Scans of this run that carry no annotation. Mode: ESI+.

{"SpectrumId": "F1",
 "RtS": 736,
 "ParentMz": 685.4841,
 "peaks": [[679.458,47],[563.377,34],[505.333,45],[447.295,63],[389.255,35],[291.213,46],[233.173,69],[215.141,34],[175.129,100],[117.086,43]]}

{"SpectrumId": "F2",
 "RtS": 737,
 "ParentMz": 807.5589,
 "peaks": [[581.346,27],[505.329,46],[447.283,24],[233.173,100],[215.138,30],[186.119,31],[175.129,66],[157.119,83],[117.086,81],[115.071,49]]}

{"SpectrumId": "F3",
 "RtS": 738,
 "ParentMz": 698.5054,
 "peaks": [[621.412,30],[563.375,32],[505.333,31],[491.319,47],[433.271,39],[233.170,75],[175.128,100],[157.118,54],[117.087,84],[115.071,30]]}

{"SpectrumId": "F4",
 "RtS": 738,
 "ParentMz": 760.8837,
 "peaks": [[563.374,34],[505.334,29],[447.291,29],[445.237,26],[291.212,28],[233.172,79],[175.131,100],[157.119,39],[117.086,66],[115.071,27]]}

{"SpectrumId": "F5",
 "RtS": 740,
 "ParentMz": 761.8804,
 "peaks": [[737.503,22],[447.289,23],[445.226,32],[291.215,32],[233.172,77],[215.144,31],[186.121,22],[175.129,100],[157.118,62],[117.087,75]]}

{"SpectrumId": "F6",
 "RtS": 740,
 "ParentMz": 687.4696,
 "peaks": [[687.471,100],[679.457,50],[621.415,49],[447.294,46],[389.247,39],[291.215,39],[273.184,38],[244.165,39],[233.173,45],[175.129,52]]}

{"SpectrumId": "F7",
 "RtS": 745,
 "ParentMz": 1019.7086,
 "peaks": [[1019.708,64],[1017.740,32],[1017.237,91],[1016.729,100],[1016.235,61],[737.499,36],[331.235,23],[233.172,20],[175.131,22],[117.086,38]]}

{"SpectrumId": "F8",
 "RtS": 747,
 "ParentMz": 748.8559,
 "peaks": [[505.331,28],[463.286,24],[405.244,32],[389.252,24],[291.217,27],[233.175,49],[175.129,80],[157.119,33],[117.088,100],[115.070,41]]}

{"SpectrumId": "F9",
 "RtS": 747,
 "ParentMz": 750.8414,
 "peaks": [[750.839,100],[737.499,26],[505.325,25],[389.250,29],[388.248,25],[233.169,66],[175.129,57],[157.119,39],[117.087,56],[115.076,27]]}

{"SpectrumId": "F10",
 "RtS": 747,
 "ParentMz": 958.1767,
 "peaks": [[958.175,100],[949.771,18],[558.427,25],[557.429,24],[515.391,17],[513.384,48],[510.392,18],[175.127,24],[133.082,32],[115.076,18]]}

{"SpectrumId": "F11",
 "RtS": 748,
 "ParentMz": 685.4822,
 "peaks": [[679.461,64],[621.414,65],[563.373,70],[505.333,100],[447.290,65],[389.248,62],[233.172,75],[186.119,56],[175.130,86],[117.087,79]]}

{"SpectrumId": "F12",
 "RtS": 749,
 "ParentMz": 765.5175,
 "peaks": [[765.523,100],[739.491,47],[737.502,26],[679.457,29],[410.250,29],[233.173,36],[186.118,31],[177.112,26],[175.130,38],[157.120,36]]}

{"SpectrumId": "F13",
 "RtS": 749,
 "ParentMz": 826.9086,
 "peaks": [[389.255,18],[233.170,47],[215.163,17],[177.112,29],[175.130,100],[159.133,20],[157.122,53],[117.091,23],[115.067,22],[99.075,18]]}

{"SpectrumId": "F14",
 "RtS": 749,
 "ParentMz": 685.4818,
 "peaks": [[679.461,69],[621.417,50],[563.374,60],[505.333,85],[447.291,75],[389.251,54],[233.172,100],[186.119,52],[175.129,84],[117.087,59]]}

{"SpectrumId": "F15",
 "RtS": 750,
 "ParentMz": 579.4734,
 "peaks": [[579.477,100],[467.819,12],[448.266,9],[447.296,23],[402.256,8],[365.122,10],[331.942,8],[266.190,9],[95.081,10],[90.974,13]]}

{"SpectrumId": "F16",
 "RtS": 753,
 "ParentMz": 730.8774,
 "peaks": [[593.387,26],[535.345,30],[447.294,27],[291.220,22],[233.173,100],[226.951,29],[186.125,37],[175.128,99],[157.122,25],[117.088,40]]}

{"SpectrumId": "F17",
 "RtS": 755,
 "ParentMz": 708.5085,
 "peaks": [[687.145,6],[686.799,4],[663.456,10],[608.396,5],[607.394,8],[551.329,12],[495.263,9],[467.314,4],[366.135,20],[365.134,100]]}

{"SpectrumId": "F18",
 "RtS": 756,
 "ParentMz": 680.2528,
 "peaks": [[663.453,9],[607.388,19],[552.328,8],[551.326,14],[495.265,13],[366.136,19],[365.134,100],[338.104,9],[337.102,48],[175.130,5]]}

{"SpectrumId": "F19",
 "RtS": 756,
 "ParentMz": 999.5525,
 "peaks": [[685.431,12],[338.105,17],[337.103,100]]}

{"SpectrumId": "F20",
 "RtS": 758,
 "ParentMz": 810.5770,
 "peaks": [[535.341,20],[273.181,19],[233.172,99],[215.144,22],[175.130,100],[157.117,39],[133.082,19],[117.086,66],[115.071,34],[99.074,18]]}

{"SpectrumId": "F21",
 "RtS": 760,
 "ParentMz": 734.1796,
 "peaks": [[651.420,32],[505.333,31],[477.299,34],[244.161,39],[233.171,86],[186.120,32],[175.129,100],[157.120,56],[117.087,74],[115.071,37]]}

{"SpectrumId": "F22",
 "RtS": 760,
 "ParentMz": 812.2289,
 "peaks": [[430.913,23],[311.286,18],[291.220,30],[273.181,29],[233.171,61],[175.130,100],[159.134,17],[157.118,29],[117.087,53],[115.072,32]]}

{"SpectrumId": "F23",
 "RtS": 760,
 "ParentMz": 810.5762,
 "peaks": [[737.484,22],[419.260,22],[291.214,26],[233.173,76],[175.130,100],[159.135,26],[157.119,62],[117.087,67],[115.071,35],[99.076,37]]}

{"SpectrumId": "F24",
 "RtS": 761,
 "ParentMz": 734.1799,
 "peaks": [[621.414,40],[447.288,45],[419.264,43],[244.163,48],[233.170,51],[226.951,41],[175.130,100],[157.118,72],[117.087,88],[115.073,47]]}

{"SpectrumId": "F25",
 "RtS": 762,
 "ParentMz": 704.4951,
 "peaks": [[505.331,8],[366.134,10],[365.134,100],[362.922,9],[291.214,7],[233.170,11],[226.950,20],[175.131,8],[117.086,17],[115.070,7]]}

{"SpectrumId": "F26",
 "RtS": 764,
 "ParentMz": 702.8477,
 "peaks": [[563.372,32],[525.361,20],[365.133,100],[362.926,23],[291.214,26],[233.172,49],[185.111,21],[175.130,42],[157.118,22],[117.085,25]]}

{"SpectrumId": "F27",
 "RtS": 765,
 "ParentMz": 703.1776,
 "peaks": [[505.332,24],[430.910,26],[365.134,100],[349.255,17],[302.210,17],[233.171,16],[226.947,15],[175.129,58],[157.121,20],[117.087,20]]}

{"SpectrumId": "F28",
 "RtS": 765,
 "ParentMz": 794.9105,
 "peaks": [[563.376,24],[291.220,25],[237.152,17],[233.171,44],[206.136,17],[175.130,100],[159.136,20],[157.117,41],[117.088,54],[99.077,30]]}

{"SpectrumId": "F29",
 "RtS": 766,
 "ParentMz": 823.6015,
 "peaks": [[558.406,21],[496.332,28],[291.219,24],[247.826,22],[233.174,62],[215.167,18],[175.132,100],[157.120,40],[117.088,51],[99.074,37]]}

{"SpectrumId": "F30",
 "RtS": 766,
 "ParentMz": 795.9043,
 "peaks": [[349.262,30],[291.214,28],[244.166,23],[233.170,100],[206.137,38],[175.130,75],[157.116,34],[133.085,24],[117.088,80],[115.070,25]]}

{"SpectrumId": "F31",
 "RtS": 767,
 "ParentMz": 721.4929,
 "peaks": [[721.489,100],[447.288,33],[409.779,30],[409.265,49],[337.101,33],[233.172,47],[186.123,35],[175.128,93],[157.120,40],[99.077,37]]}

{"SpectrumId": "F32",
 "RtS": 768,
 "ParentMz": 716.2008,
 "peaks": [[679.455,32],[491.329,29],[460.299,33],[447.296,31],[233.171,74],[179.115,32],[175.130,100],[157.116,68],[117.087,48],[115.073,36]]}

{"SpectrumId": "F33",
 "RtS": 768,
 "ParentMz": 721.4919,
 "peaks": [[721.487,100],[665.434,33],[583.891,34],[563.371,53],[505.339,34],[447.291,47],[389.246,43],[233.175,43],[175.129,51],[117.085,42]]}

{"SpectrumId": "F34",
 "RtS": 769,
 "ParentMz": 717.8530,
 "peaks": [[621.417,50],[563.375,53],[505.335,42],[375.233,40],[291.216,44],[233.171,79],[175.129,100],[157.118,55],[117.086,56],[115.070,59]]}

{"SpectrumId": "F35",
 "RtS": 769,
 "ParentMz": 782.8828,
 "peaks": [[737.500,31],[621.417,37],[447.292,60],[291.211,37],[233.172,58],[215.144,60],[197.112,30],[175.130,100],[157.119,45],[117.087,88]]}

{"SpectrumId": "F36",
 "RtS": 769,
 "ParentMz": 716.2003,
 "peaks": [[607.404,38],[549.365,30],[505.333,34],[447.295,41],[291.214,41],[233.173,77],[197.111,26],[175.129,98],[157.119,42],[117.087,100]]}

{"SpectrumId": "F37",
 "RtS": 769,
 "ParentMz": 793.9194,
 "peaks": [[737.497,21],[723.476,24],[380.241,25],[233.172,52],[215.158,24],[175.131,100],[157.119,70],[117.087,82],[115.073,28],[99.076,34]]}

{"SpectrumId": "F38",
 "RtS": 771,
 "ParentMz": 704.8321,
 "peaks": [[679.464,13],[621.425,12],[505.334,13],[447.299,13],[366.143,15],[365.135,100],[233.174,19],[226.949,11],[175.130,10],[117.087,12]]}

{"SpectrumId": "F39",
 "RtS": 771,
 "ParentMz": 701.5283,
 "peaks": [[563.372,53],[525.346,36],[505.335,35],[447.289,67],[438.286,34],[362.926,36],[291.219,44],[233.172,100],[175.131,75],[117.089,91]]}

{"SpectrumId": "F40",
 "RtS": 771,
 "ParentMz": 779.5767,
 "peaks": [[737.505,38],[609.488,33],[349.257,33],[291.216,28],[273.180,49],[233.171,73],[186.121,48],[175.131,100],[157.119,85],[117.087,64]]}

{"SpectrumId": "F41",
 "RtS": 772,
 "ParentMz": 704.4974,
 "peaks": [[679.457,11],[621.418,19],[447.294,12],[389.252,13],[366.140,16],[365.135,100],[233.175,16],[175.130,26],[157.118,15],[117.088,14]]}

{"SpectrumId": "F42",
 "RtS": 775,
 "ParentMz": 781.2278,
 "peaks": [[447.301,36],[407.298,37],[305.871,35],[291.209,39],[273.180,36],[233.175,92],[175.132,100],[157.118,80],[117.088,86],[99.077,47]]}

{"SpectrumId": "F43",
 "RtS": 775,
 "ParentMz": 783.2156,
 "peaks": [[621.419,41],[563.378,53],[505.326,45],[233.172,87],[186.123,57],[175.129,100],[159.135,38],[157.121,91],[117.086,96],[99.075,38]]}

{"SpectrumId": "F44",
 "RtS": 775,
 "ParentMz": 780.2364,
 "peaks": [[621.414,38],[291.212,48],[244.170,36],[233.177,87],[197.111,43],[186.122,48],[175.130,68],[157.121,38],[117.088,100],[115.071,45]]}

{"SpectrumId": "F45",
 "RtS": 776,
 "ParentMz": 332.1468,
 "peaks": [[150.059,15],[149.057,97],[105.029,100],[91.049,5]]}

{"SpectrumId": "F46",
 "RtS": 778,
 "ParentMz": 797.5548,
 "peaks": [[797.551,33],[795.579,27],[737.508,23],[433.276,35],[244.164,27],[233.171,35],[175.129,100],[157.120,51],[117.087,73],[115.070,24]]}

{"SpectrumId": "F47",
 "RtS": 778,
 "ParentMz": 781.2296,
 "peaks": [[737.510,23],[447.287,30],[302.204,23],[291.211,33],[233.172,100],[175.131,73],[159.130,19],[157.118,32],[117.085,47],[115.071,33]]}

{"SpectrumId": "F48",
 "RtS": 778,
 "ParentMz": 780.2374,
 "peaks": [[737.494,35],[505.332,37],[447.296,38],[291.215,44],[233.172,82],[195.147,33],[175.130,94],[157.118,32],[117.087,100],[99.076,25]]}

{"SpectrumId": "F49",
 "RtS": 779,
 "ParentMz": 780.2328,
 "peaks": [[737.509,32],[679.461,30],[563.380,25],[447.291,32],[291.215,25],[233.172,56],[186.119,26],[175.129,100],[157.120,58],[117.086,67]]}

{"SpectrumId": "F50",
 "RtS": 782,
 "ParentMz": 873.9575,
 "peaks": [[505.344,18],[446.294,17],[371.225,19],[291.214,28],[233.172,30],[175.130,100],[157.117,60],[117.087,41],[115.070,29],[99.076,18]]}

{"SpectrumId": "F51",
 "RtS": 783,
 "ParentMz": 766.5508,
 "peaks": [[563.377,34],[447.285,26],[433.277,26],[291.215,27],[233.173,100],[215.160,28],[175.132,100],[157.120,54],[117.087,42],[115.072,35]]}

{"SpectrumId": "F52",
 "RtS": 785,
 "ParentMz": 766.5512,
 "peaks": [[505.332,28],[504.325,27],[291.219,21],[233.173,61],[175.130,100],[159.134,23],[157.120,39],[137.105,29],[117.089,50],[115.071,32]]}

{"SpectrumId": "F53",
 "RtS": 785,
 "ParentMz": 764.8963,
 "peaks": [[753.495,26],[737.518,25],[505.332,39],[291.212,44],[233.175,100],[175.131,97],[157.119,47],[117.087,56],[115.071,53],[99.075,37]]}

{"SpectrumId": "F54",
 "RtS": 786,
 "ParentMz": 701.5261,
 "peaks": [[679.457,47],[621.413,41],[563.377,54],[505.332,49],[447.289,51],[302.203,38],[233.171,100],[175.129,85],[157.120,39],[117.087,92]]}

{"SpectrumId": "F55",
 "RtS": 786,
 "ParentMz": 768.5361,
 "peaks": [[737.497,55],[695.455,31],[447.292,47],[430.913,47],[362.928,32],[233.172,67],[175.127,100],[117.086,91],[108.084,39],[99.075,35]]}

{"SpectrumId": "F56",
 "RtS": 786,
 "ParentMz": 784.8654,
 "peaks": [[784.857,99],[737.493,87],[447.292,90],[409.265,56],[244.164,84],[233.173,86],[215.141,81],[175.132,100],[157.118,90],[117.089,63]]}

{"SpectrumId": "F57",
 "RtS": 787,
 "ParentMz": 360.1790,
 "peaks": [[164.071,7],[163.071,61],[106.034,19],[105.029,100],[90.970,6]]}

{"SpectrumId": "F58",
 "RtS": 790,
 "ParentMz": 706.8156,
 "peaks": [[706.823,22],[621.418,11],[505.334,10],[447.294,10],[409.763,11],[366.137,26],[365.134,100],[233.172,12],[186.120,13],[175.131,16]]}

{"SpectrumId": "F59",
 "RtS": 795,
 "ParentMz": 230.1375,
 "peaks": [[230.137,85],[189.110,23],[149.076,26],[148.084,35],[125.085,19],[124.083,100],[123.077,13],[121.073,12],[107.055,43],[104.045,11]]}

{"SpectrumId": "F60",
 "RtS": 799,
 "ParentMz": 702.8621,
 "peaks": [[516.840,9],[505.333,9],[365.131,88],[362.926,19],[231.157,15],[226.948,100],[175.127,14],[158.970,15],[157.117,10],[117.084,13]]}

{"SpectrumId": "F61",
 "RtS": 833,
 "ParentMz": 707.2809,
 "peaks": [[649.207,9],[638.957,8],[577.016,7],[387.044,8],[366.142,15],[365.196,7],[365.134,100],[337.095,11],[330.898,10],[164.074,14]]}

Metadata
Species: Mus musculus
Mass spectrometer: maXis
Strain: C57BL/6NHsd
Material: feces
Data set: Letrozole Treated Mice Fecal Metabolome
MassIVE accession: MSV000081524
